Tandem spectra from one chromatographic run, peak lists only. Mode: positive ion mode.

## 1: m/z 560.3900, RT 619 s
560.3906	100
421.2427	1
166.0843	1
144.0738	1
133.0833	1

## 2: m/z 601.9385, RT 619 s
569.3157	93
133.0829	100

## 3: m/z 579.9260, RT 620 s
577.3922	28
569.3204	50
333.1930	29
177.1120	73
166.0917	49
144.0740	63
133.0840	100
89.0580	43

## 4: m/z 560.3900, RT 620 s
560.3904	100
525.2887	1
188.1041	1
177.1113	1
166.0897	1
144.0754	1
133.0865	1

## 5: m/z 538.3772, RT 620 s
538.3774	100
481.2624	1
463.2711	1
426.7992	1
363.7883	1
336.8036	1
318.7993	1
280.2601	1
262.2519	1
203.0524	1
144.0774	1
133.0889	1

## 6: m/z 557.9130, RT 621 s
526.2954	32
525.2963	37
188.1035	47
177.1103	70
166.0887	46
144.0760	92
133.0851	100
89.0604	55

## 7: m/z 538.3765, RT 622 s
538.3768	100
525.2852	1
453.7896	1
408.7870	1
381.8035	1
282.2778	2
262.2540	1
177.1109	1
144.0765	1
133.0846	1

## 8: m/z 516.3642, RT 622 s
516.7784	2
516.3632	100

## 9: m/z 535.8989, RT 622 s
533.3687	71
526.2971	66
525.2817	59
426.7966	62
381.7974	100
379.7822	59
365.1074	79
363.7931	57
336.7986	69
282.2776	87
144.0786	54
133.0876	65
89.0603	77

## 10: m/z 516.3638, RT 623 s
516.3652	100
89.0571	2

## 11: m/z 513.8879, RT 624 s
142.2306	100

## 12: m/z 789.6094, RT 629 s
789.6074	100

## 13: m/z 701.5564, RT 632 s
701.5551	100

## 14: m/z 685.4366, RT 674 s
685.4380	100
685.3322	3

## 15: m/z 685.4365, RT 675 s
685.4366	100

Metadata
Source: Homo sapiens
Instrument: maXis
Preparation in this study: Milk extracted with ethanol; C18 reversed-phase UPLC on a Bruker maXis Impact, positive mode LC-MS/MS.
Study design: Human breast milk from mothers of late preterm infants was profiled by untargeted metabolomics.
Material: breast milk
Extract: ethanol
Clinical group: healthy
Method: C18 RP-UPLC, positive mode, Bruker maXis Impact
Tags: SEED, untargeted metabolomics, human breast milk
